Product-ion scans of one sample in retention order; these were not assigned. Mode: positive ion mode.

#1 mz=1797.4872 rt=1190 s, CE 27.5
608.7816[80]
599.5097[100]
575.5055[99]
482.6954[77]
436.1348[80]
278.3487[71]
239.8005[64]
236.8393[65]
193.6790[58]
192.2071[59]

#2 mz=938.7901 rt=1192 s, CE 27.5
526.9869[25]
275.9151[19]
262.2535[28]
243.7661[23]
202.0052[22]
91.9518[100]

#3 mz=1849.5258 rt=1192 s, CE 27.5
1593.4257[29]
1302.0111[25]
902.7286[100]
901.7292[74]
655.8156[24]
600.5134[33]
599.5005[97]
339.2902[36]
337.2777[20]
171.1166[20]

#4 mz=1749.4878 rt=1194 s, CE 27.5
601.5177[8]
600.5085[36]
599.5058[100]
597.4907[14]
576.5071[7]
575.5038[22]
574.4929[8]
573.4905[28]
571.4756[8]
263.2375[13]

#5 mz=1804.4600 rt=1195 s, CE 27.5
952.7466[14]
951.7471[28]
926.7318[60]
925.7292[100]
902.7302[28]
901.7278[59]
875.7194[10]
671.5048[13]
621.4880[22]
597.4868[11]

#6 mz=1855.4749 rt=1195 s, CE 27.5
1215.7192[26]
976.7537[46]
975.7462[73]
952.7546[50]
951.7476[93]
926.7347[60]
925.7319[100]
901.7307[38]
671.5114[42]
649.5237[31]

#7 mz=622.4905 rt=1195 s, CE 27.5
622.4933[44]
121.1021[43]
95.0860[53]
93.0700[45]
91.9519[60]
91.0545[39]
81.0703[100]
79.0544[51]
69.0702[65]
67.0546[88]

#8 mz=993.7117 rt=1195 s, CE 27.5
925.7302[100]
869.2285[11]
509.2372[13]
253.0176[12]
116.1167[12]
91.9560[20]
91.9496[52]

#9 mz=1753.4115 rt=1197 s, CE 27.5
926.7255[52]
925.7327[100]
900.7183[42]
899.7154[87]
875.7214[41]
601.5143[54]
600.5055[77]
599.5010[66]
597.4889[39]
575.5040[38]

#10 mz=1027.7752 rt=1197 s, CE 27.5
1027.7823[100]
745.5106[22]
699.5291[36]
225.9188[14]
184.0725[15]
135.1170[14]
91.9502[37]

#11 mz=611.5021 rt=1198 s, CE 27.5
527.2438[98]
491.4131[94]
245.7774[94]
156.1836[83]
118.1526[76]
112.0009[100]
91.9531[97]
88.9263[83]

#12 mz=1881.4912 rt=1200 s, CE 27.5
1001.7554[6]
977.7581[12]
952.7455[46]
951.7444[100]
925.7296[8]
671.5075[8]
669.4836[12]
647.5048[18]
623.5066[11]
601.5201[6]

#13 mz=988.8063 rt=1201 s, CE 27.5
331.3134[26]
275.2212[27]
91.9537[100]
73.8818[26]

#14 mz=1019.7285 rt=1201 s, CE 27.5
951.7449[100]
951.5709[8]
669.4820[10]
647.5046[16]
610.6473[6]
552.8339[5]
228.0991[6]
140.9481[5]
91.9519[27]
71.9349[5]

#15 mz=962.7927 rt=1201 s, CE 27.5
209.0026[17]
133.0637[17]
101.0521[16]
91.9510[100]
81.0702[19]

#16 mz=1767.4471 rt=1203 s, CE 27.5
1529.3507[22]
1369.3091[21]
1115.4355[18]
951.7530[33]
926.7368[41]
925.7327[100]
863.7170[37]
829.5324[18]
597.4837[27]
219.3730[12]

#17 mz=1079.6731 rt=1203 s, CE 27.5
776.2220[19]
525.8370[15]
226.9521[37]
184.0735[31]
158.9648[97]
91.9505[76]
90.9769[100]

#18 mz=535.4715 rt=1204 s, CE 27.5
535.4759[86]
121.1010[64]
97.1014[56]
91.9546[76]
91.9494[100]
83.0857[59]
81.0701[66]
71.0859[50]
67.0545[58]
57.0705[79]

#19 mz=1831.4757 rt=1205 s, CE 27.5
977.7610[19]
952.7446[44]
951.7462[100]
927.7375[33]
926.7297[22]
925.7270[33]
902.7227[25]
901.7261[60]
669.4876[17]
647.5052[25]

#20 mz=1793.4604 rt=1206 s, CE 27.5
1574.7097[40]
1144.6249[45]
952.7465[77]
951.7455[92]
926.7424[40]
925.7338[100]
889.7302[42]
864.7263[42]
863.7179[67]
547.7562[37]

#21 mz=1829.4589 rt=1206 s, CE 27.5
962.6757[19]
926.7328[40]
925.7300[100]
762.8206[18]
602.5242[16]
165.4329[9]
161.4733[10]
138.9382[9]
135.1165[11]
131.0865[12]

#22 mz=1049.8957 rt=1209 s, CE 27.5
857.5989[2]
701.6153[2]
572.4387[2]
558.8673[2]
469.6950[1]
264.2702[3]
184.0739[100]
125.0000[2]
91.9515[8]
86.0967[4]

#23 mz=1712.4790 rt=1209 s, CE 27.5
850.3402[85]
843.0301[100]
752.1627[85]
722.6180[78]
687.7586[77]
575.5009[87]
540.1113[74]
325.7605[64]
283.1768[62]
204.2771[60]

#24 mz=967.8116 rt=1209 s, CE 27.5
889.5463[24]
706.1319[25]
291.9264[18]
194.9327[17]
165.1502[20]
91.9523[100]

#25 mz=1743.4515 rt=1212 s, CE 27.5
1598.2035[29]
1036.9663[27]
944.8659[28]
927.7451[38]
902.7347[79]
901.7433[100]
864.7156[39]
863.7162[43]
785.4156[25]
575.5035[28]

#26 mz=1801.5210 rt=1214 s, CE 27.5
625.5238[24]
623.5052[39]
602.5217[25]
601.5220[83]
576.5067[33]
575.5063[100]
339.2905[40]
337.2748[39]
313.2775[27]
203.1799[36]

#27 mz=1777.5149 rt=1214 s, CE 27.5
625.5206[17]
623.5043[23]
601.5213[89]
576.5091[41]
575.5053[100]
573.4908[33]
339.2897[29]
337.2740[25]
313.2763[23]
203.1799[26]

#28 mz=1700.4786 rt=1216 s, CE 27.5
601.5198[25]
577.5219[26]
576.5109[32]
575.5045[100]
573.4881[41]
550.4963[23]
549.4897[50]
547.4748[31]
523.4745[20]
313.2750[28]

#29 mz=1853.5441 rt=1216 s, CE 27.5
1716.1161[100]
371.6466[79]
366.7798[73]
339.2890[88]
253.8679[57]
236.2918[60]
209.3279[69]
177.7973[61]
153.0249[53]
133.1019[45]

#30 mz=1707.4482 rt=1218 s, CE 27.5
903.7440[10]
878.7318[63]
877.7288[100]
852.7159[44]
851.7126[82]
623.5029[14]
597.4875[19]
595.4716[16]
575.5051[12]
573.4885[9]

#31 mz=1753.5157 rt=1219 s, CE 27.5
602.5231[8]
601.5209[100]
599.5053[45]
576.5103[12]
575.5053[51]
573.4904[27]
265.2533[8]
263.2375[12]
135.1173[8]
121.1016[10]

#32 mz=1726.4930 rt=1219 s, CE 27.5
601.5205[44]
599.5061[22]
577.5212[33]
576.5104[27]
575.5054[100]
573.4907[44]
549.4897[41]
339.2898[15]
313.2751[23]
123.1169[13]

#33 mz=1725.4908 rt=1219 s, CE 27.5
623.5102[19]
599.5101[12]
597.4916[12]
577.5207[35]
575.5057[100]
573.4876[39]
549.4915[52]
547.4727[13]
339.2934[17]
313.2754[18]

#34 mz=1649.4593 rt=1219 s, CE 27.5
601.5254[12]
575.5055[100]
573.4898[70]
549.4899[95]
547.4744[64]
523.4733[30]
521.4642[10]
263.2386[15]
239.2386[8]
123.1172[8]

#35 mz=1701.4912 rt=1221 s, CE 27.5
601.5204[19]
600.5097[13]
599.5055[41]
576.5087[34]
575.5054[100]
574.4925[11]
573.4897[36]
550.4924[10]
549.4897[30]
263.2378[13]

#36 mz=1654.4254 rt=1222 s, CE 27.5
1023.3592[29]
877.7345[37]
851.7109[100]
825.6981[75]
503.1451[28]
439.4026[25]
376.2970[22]
184.1979[17]
169.7435[17]
165.2255[17]

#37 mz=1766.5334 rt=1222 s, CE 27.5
1609.7815[52]
1083.5326[48]
908.7947[51]
601.5253[85]
599.5090[100]
589.5232[61]
575.5080[94]
415.5529[42]
339.2899[36]
245.1591[33]

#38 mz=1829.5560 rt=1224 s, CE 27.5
649.5196[43]
604.5388[24]
603.5360[66]
602.5239[27]
601.5200[100]
599.5060[63]
575.5053[26]
339.2916[35]
265.2523[22]
135.1174[22]

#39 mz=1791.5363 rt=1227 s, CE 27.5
877.7304[64]
410.7721[47]
264.2702[100]
263.2398[39]
179.5516[32]
149.0278[29]

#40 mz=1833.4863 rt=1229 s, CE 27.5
928.7504[41]
927.7422[100]
671.5046[16]
645.4921[12]
627.5394[8]
603.5318[10]
601.5195[10]
599.5011[9]
578.5258[8]
577.5216[13]

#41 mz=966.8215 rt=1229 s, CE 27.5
836.6047[24]
680.8835[22]
395.8985[21]
208.2516[22]
91.9518[100]
80.1001[20]

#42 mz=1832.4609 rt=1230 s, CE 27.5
927.7438[100]
627.5408[18]
625.5252[15]
604.5417[16]
603.5394[20]
602.5267[20]
601.5174[32]
599.5044[24]
578.5239[21]
577.5206[28]

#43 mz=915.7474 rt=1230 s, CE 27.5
915.7437[100]
893.8268[9]
645.4802[14]
463.5498[9]
369.8571[7]
239.7298[7]
237.1888[8]
91.9544[14]
91.9485[15]
83.0855[7]

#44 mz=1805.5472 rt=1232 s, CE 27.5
651.5433[37]
627.5365[38]
625.5234[44]
603.5365[59]
601.5206[90]
599.5051[55]
578.5277[41]
577.5212[76]
575.5052[100]
339.2913[37]

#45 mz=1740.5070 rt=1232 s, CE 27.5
844.3926[91]
788.1192[93]
581.6163[99]
577.5237[100]
328.3204[81]
302.7358[72]
240.4754[69]
240.0575[79]
221.4880[67]
135.9076[62]

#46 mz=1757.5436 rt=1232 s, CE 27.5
928.7435[65]
927.7497[100]
903.7479[68]
902.7441[56]
901.7281[78]
877.7285[47]
602.5249[52]
601.5220[64]
599.5015[49]
576.5073[46]

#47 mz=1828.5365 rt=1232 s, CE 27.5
1560.3752[59]
1386.5903[56]
1124.2804[48]
904.7454[89]
577.5233[100]
460.5725[38]
407.3892[44]
355.1315[34]
292.1064[34]
160.5997[28]

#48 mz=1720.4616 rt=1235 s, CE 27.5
904.7433[75]
903.7432[100]
878.7377[41]
877.7319[52]
866.7343[32]
865.7283[39]
840.7134[22]
839.7097[40]
599.5091[16]
597.4850[20]

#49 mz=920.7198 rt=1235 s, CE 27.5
575.5012[87]
556.1569[46]
315.9184[46]
194.1180[46]
121.1018[58]
95.0859[90]
91.9501[100]
83.0860[48]
81.0701[75]
67.0544[49]

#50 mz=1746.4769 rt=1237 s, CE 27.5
1257.8733[14]
930.7541[22]
929.7592[32]
904.7512[68]
903.7434[100]
877.7275[16]
866.7370[25]
865.7249[64]
647.5040[18]
599.5028[23]

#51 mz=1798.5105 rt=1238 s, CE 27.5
1240.9978[13]
955.7775[21]
930.7681[36]
929.7545[100]
917.7610[22]
904.7540[18]
903.7488[24]
892.7399[19]
891.7491[29]
209.5433[9]

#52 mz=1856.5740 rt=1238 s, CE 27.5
1663.2141[78]
1251.2594[85]
1100.6090[89]
962.0812[100]
626.5220[89]
603.5361[95]
445.9403[71]
226.6385[55]
203.7059[52]
146.4946[40]

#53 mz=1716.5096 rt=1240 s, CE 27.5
904.7470[67]
903.7441[100]
835.7633[9]
834.7572[16]
647.5002[11]
621.4905[8]
603.5344[5]
602.5275[5]
599.5051[13]
577.5240[7]

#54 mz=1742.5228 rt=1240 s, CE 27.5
930.7627[67]
929.7593[100]
835.7603[7]
834.7572[14]
648.5056[6]
647.5020[14]
626.5244[5]
625.5199[14]
603.5325[4]
577.5187[5]

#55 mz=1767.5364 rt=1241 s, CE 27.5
955.7755[100]
802.5349[9]
389.4897[7]
181.0791[5]
180.8026[6]
158.8062[5]
139.3290[5]

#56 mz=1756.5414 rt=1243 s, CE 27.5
625.5234[17]
603.5412[22]
601.5202[55]
578.5266[24]
577.5209[100]
575.5040[46]
339.2914[16]
313.2745[17]
265.2535[14]
203.1798[14]

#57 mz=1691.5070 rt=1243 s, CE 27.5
880.7472[77]
879.7436[100]
835.7595[22]
834.7576[37]
623.5043[12]
599.5051[7]
597.4869[12]
592.5305[9]
577.5214[7]
570.5461[8]

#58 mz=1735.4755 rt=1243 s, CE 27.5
879.7430[21]
604.5349[28]
603.5286[64]
602.5245[86]
601.5206[54]
579.5271[44]
578.5229[83]
577.5159[100]
576.5086[88]
575.5052[66]

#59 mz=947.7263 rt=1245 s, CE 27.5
879.7437[100]
623.4987[9]
601.5165[5]
599.5055[6]
597.4834[12]
577.5203[9]
575.5046[7]
337.1884[4]
95.0858[6]
91.9525[29]

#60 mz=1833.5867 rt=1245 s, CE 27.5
1713.5660[30]
907.7561[30]
651.5396[41]
603.5339[100]
601.5175[97]
577.5214[63]
575.5043[40]
380.4208[24]
367.8008[24]
265.2531[22]

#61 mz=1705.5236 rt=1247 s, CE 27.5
602.5238[17]
601.5205[45]
578.5234[20]
577.5205[55]
576.5082[37]
575.5052[100]
551.5052[23]
549.4896[15]
263.2374[8]
239.2374[9]

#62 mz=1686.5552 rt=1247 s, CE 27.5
854.7261[22]
602.5231[37]
601.5206[90]
578.5237[36]
577.5199[100]
576.5085[39]
575.5051[94]
571.5533[33]
570.5490[97]
523.4740[43]

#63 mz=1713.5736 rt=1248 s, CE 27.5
882.7543[29]
881.7510[94]
880.7473[100]
879.7415[37]
855.7333[52]
854.7310[66]
853.7298[32]
603.5353[21]
601.5205[44]
570.5472[21]

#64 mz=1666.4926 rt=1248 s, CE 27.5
1511.3828[17]
1322.7063[16]
889.2504[17]
854.7230[58]
853.7252[100]
835.7632[41]
834.7632[36]
814.5300[16]
810.9502[17]
312.4758[13]

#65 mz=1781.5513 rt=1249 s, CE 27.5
651.5400[21]
625.5180[18]
603.5382[30]
601.5166[32]
577.5214[100]
575.5031[35]
339.2920[11]
265.2531[9]
203.1806[10]
131.0858[9]

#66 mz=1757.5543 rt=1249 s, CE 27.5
627.5370[11]
604.5407[17]
603.5365[52]
602.5242[33]
601.5209[100]
578.5235[14]
577.5208[47]
576.5087[16]
575.5055[46]
265.2533[12]

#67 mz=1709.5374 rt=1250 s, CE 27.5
879.7454[35]
603.5288[35]
602.5250[39]
601.5195[25]
579.5269[30]
578.5223[61]
577.5151[81]
576.5085[100]
575.5055[67]
552.5103[33]

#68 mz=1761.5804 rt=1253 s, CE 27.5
905.7567[57]
605.5472[49]
604.5379[82]
603.5298[100]
602.5230[100]
601.5220[73]
579.5291[45]
578.5236[72]
577.5167[72]
576.5060[69]

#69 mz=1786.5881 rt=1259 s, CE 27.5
1182.1215[28]
739.0923[26]
706.4679[28]
603.5349[100]
601.5219[26]
577.5201[55]
352.4186[21]
333.9135[20]
291.8346[20]
258.1116[20]

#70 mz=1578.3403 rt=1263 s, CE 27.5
881.7595[100]
719.5802[3]
625.5189[9]
604.5384[2]
603.5371[5]
599.5033[15]
579.5200[3]
578.5245[3]
577.5207[12]
351.2294[2]

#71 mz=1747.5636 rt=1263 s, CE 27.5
615.5411[23]
604.5399[29]
603.5357[64]
601.5226[35]
592.5453[18]
591.5383[35]
589.5250[40]
578.5268[32]
577.5206[100]
265.2533[21]

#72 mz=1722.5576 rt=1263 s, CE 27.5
863.7488[17]
604.5447[28]
603.5421[47]
590.5283[22]
589.5216[26]
578.5280[37]
577.5195[100]
575.5078[23]
565.5203[14]
563.5099[25]

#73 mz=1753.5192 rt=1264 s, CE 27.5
894.7454[58]
893.7601[100]
882.7732[40]
881.7607[73]
712.9991[32]
590.5268[33]
453.6541[30]
404.7610[30]
254.5978[23]
136.7068[17]

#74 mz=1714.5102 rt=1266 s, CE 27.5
882.7625[67]
881.7595[100]
856.7471[41]
855.7437[67]
625.5192[13]
603.5363[7]
600.5068[11]
599.5027[31]
578.5232[9]
577.5208[20]

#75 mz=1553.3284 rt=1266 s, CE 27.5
887.4739[7]
856.7468[89]
855.7430[100]
720.5687[8]
600.5074[10]
599.5047[19]
578.5252[9]
577.5200[10]
552.5175[8]
551.5063[8]

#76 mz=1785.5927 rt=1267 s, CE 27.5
1598.1511[23]
945.9680[20]
627.5397[24]
625.5247[21]
605.5536[58]
603.5402[63]
601.5253[35]
577.5232[100]
298.6063[18]
203.1794[22]

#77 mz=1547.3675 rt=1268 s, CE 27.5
1485.6299[4]
1380.9639[4]
662.7673[3]
577.5206[100]
575.6717[3]
551.5056[42]
265.2541[4]
239.2387[6]
123.1176[3]
109.1014[5]

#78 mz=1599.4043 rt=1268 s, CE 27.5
1416.7924[9]
1130.1373[8]
629.5532[9]
605.5536[26]
603.5372[100]
601.5237[25]
575.5012[8]
265.2527[7]
149.1332[5]
123.4146[4]

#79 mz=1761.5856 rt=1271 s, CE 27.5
629.5508[15]
606.5517[8]
605.5531[25]
604.5402[37]
603.5366[100]
601.5224[22]
578.5239[23]
577.5204[68]
575.5053[14]
265.2536[15]

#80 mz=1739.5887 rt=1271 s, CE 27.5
1276.0509[35]
605.5438[33]
604.5377[50]
603.5322[43]
579.5301[74]
578.5241[100]
577.5212[73]
210.9165[18]
174.0943[21]

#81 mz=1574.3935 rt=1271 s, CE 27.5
1522.2386[8]
629.5536[17]
605.5522[31]
603.5372[100]
601.5225[34]
577.5201[19]
575.5089[15]
524.7530[6]
426.5904[7]
265.2519[12]

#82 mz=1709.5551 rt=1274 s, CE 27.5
1528.8611[76]
577.5224[100]
543.3013[59]
383.5823[55]
374.3260[57]
358.5805[54]
241.6249[68]
173.3218[44]
169.8279[39]
148.8407[43]

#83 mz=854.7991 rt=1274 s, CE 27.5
740.8663[25]
581.5304[41]
580.5331[40]
579.5251[38]
554.5145[32]
95.0860[38]
91.9510[100]
83.0859[36]

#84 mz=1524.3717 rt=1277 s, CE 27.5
1009.3091[31]
766.6967[25]
710.8755[25]
578.5233[63]
577.5161[100]
551.5042[39]
324.2501[25]
291.6804[23]
271.3859[25]
216.1192[24]

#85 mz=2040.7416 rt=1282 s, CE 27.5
696.5800[24]
695.5760[100]
516.1516[1]
370.3557[2]
369.3535[4]
328.2346[4]
327.2299[38]
161.1320[1]

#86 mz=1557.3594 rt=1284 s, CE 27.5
1520.8383[6]
884.7791[100]
883.7741[99]
628.5457[8]
627.5385[6]
606.5533[8]
605.5529[9]
601.5233[7]
599.5056[9]
577.5190[9]

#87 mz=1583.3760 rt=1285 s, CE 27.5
960.7935[6]
910.7954[87]
909.7892[100]
884.7832[12]
883.7768[6]
653.5509[8]
627.5378[12]
625.5223[6]
605.5546[11]
599.5056[9]

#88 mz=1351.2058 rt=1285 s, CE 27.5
667.3028[19]
383.3685[33]
369.3506[100]
262.3296[19]
147.1175[30]
142.8840[18]

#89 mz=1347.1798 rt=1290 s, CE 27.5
698.5978[100]
697.5900[67]
672.5750[26]
671.5729[23]
330.2488[16]
329.2460[61]
303.2292[17]
259.0495[11]

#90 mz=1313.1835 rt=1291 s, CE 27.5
543.8972[17]
469.9301[16]
402.7553[14]
369.3528[89]
321.0918[14]
224.2713[13]
161.1333[18]
105.9766[13]
91.9521[100]

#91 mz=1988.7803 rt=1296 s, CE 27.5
1514.0580[9]
813.6490[8]
763.7247[9]
369.3523[100]
349.1672[8]
273.2587[10]
266.0385[7]
175.1487[7]
170.2143[6]
161.1327[11]

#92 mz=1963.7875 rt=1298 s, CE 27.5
370.3561[13]
369.3527[100]
243.2115[6]
233.2269[4]
189.1643[4]
175.1488[5]
161.1330[10]
149.1330[4]
147.1172[10]
135.1173[6]

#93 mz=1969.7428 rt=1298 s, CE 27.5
672.5796[26]
671.5762[100]
384.3716[2]
383.3673[2]
371.3612[2]
370.3558[6]
369.3531[10]
304.2345[3]
303.2303[34]
147.1171[2]

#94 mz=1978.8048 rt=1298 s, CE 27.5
384.3715[7]
383.3686[45]
370.3559[13]
369.3526[100]
243.2113[9]
215.1801[6]
203.1802[6]
175.1486[7]
161.1330[16]
147.1172[14]

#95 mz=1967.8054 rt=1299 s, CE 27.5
384.3712[9]
383.3683[18]
371.3606[12]
370.3561[54]
369.3527[100]
243.2114[8]
175.1487[9]
161.1330[17]
147.1173[17]
135.1174[12]

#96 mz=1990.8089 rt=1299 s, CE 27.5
383.3678[30]
370.3565[23]
369.3527[100]
259.2431[5]
243.2115[9]
215.1800[7]
189.1649[6]
175.1481[7]
161.1329[15]
147.1172[14]

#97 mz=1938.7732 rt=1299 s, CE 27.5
370.3562[17]
369.3529[100]
287.2717[6]
243.2109[8]
233.2265[6]
217.1950[5]
175.1485[6]
161.1326[10]
147.1169[9]
135.1170[8]

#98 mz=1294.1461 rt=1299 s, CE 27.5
1004.8835[11]
717.7389[12]
672.5777[84]
671.5780[100]
370.3574[14]
343.1227[10]
304.2325[14]
303.2296[72]
184.0749[10]
91.9518[76]

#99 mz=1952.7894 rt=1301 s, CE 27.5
383.3688[9]
370.3557[14]
369.3525[100]
243.2111[9]
215.1798[5]
175.1479[7]
161.1325[9]
149.1325[5]
147.1167[12]
135.1169[5]

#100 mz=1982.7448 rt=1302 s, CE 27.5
685.5900[39]
671.5758[100]
397.3838[42]
384.3722[23]
383.3678[57]
370.3562[43]
369.3518[75]
303.2314[38]
161.1326[20]
147.1167[23]

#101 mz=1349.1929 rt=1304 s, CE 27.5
700.6119[50]
699.6079[65]
686.5922[15]
685.5872[13]
672.5793[48]
671.5764[62]
397.3817[6]
369.3520[6]
304.2336[26]
303.2302[100]

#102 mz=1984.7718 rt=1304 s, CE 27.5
700.6082[12]
699.6035[65]
697.5897[15]
686.5944[34]
685.5963[56]
673.5892[34]
672.5801[48]
671.5785[100]
329.2430[12]
303.2303[83]

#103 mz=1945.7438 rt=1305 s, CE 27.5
1747.1140[13]
1573.4756[13]
967.7166[11]
685.5891[41]
673.5873[12]
672.5811[26]
671.5744[100]
327.3557[7]
303.2298[42]
280.7414[8]

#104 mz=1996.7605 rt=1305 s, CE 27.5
699.6065[40]
697.5922[15]
671.5739[100]
398.3866[16]
397.3854[47]
383.3699[14]
370.3582[23]
369.3522[37]
303.2301[42]
161.1324[16]

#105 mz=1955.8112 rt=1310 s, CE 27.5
680.6347[31]
673.5959[33]
405.1895[16]
371.3605[27]
370.3569[65]
369.3533[100]
354.9744[14]
275.5704[16]
192.6571[11]
135.1171[12]

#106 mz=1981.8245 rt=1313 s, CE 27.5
680.6361[37]
673.5908[88]
371.3592[38]
370.3557[93]
369.3525[100]
312.2890[10]
305.2457[28]
175.1482[10]
161.1329[16]
147.1172[19]

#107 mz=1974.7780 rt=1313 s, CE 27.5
673.5914[97]
371.3591[29]
370.3557[73]
369.3522[100]
305.2457[35]
243.2111[8]
175.1483[8]
161.1331[15]
149.1324[7]
147.1170[16]

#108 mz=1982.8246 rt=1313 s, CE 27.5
681.6373[13]
680.6354[50]
674.5956[25]
673.5916[100]
370.3560[15]
369.3526[54]
312.2898[16]
305.2460[40]
161.1329[9]
147.1173[8]

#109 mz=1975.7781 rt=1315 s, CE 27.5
699.6050[3]
674.5952[24]
673.5912[100]
371.3612[3]
370.3571[9]
369.3529[42]
305.2460[39]
243.2107[4]
161.1325[6]
147.1170[4]

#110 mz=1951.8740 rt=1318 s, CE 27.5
674.5958[12]
673.5907[11]
370.3559[15]
369.3526[100]
305.2458[6]
243.2113[6]
175.1486[6]
161.1330[11]
147.1173[11]
135.1173[7]

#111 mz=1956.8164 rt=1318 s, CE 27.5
681.6375[18]
680.6358[99]
674.5931[28]
673.5917[100]
383.3713[7]
370.3548[11]
369.3522[43]
312.2897[29]
305.2462[32]
147.1167[7]

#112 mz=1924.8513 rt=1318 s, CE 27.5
674.5948[36]
673.5915[50]
648.5785[8]
647.5748[12]
369.3525[100]
305.2458[23]
279.2301[8]
161.1329[10]
147.1172[10]
135.1172[7]

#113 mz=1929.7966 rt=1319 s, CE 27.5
680.6359[100]
679.6302[10]
647.5785[24]
371.3600[16]
370.3561[44]
369.3529[46]
312.2902[31]
279.2303[12]
161.1324[11]
147.1165[8]

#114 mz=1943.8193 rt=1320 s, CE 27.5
680.6345[5]
370.3562[15]
369.3526[100]
287.2731[4]
243.2112[5]
175.1487[6]
161.1330[11]
149.1328[4]
147.1173[10]
135.1173[8]

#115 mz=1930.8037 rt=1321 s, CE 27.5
681.6370[24]
680.6352[100]
679.6223[5]
648.5822[6]
647.5764[31]
370.3587[6]
369.3529[21]
312.2896[33]
279.2293[11]
161.1327[4]

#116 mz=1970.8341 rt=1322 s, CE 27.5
687.6093[36]
681.6387[14]
680.6345[72]
673.5949[18]
648.8694[11]
370.3557[13]
369.3524[100]
312.2895[26]
305.2464[24]
147.1164[13]

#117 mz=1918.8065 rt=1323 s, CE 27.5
370.3560[14]
369.3525[100]
259.2429[4]
257.2276[4]
243.2127[6]
215.1794[5]
175.1486[4]
161.1330[10]
147.1173[11]
135.1172[6]

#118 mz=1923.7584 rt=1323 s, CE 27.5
674.5928[29]
673.5914[100]
671.5753[7]
647.5745[22]
383.3696[7]
371.3621[7]
370.3571[19]
369.3528[29]
305.2467[36]
279.2308[13]

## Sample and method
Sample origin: Mus musculus
Instrument: Thermo Q Exactive Orbitrap
Sample: medium: control diet; treatment: dimethyl fumarate; material: blood plasma; chromatography: Reversed phase; Thermo Acclaim C30 (150 x 2.1mm,3um); diet: ctrl; sample source: Plasma
Data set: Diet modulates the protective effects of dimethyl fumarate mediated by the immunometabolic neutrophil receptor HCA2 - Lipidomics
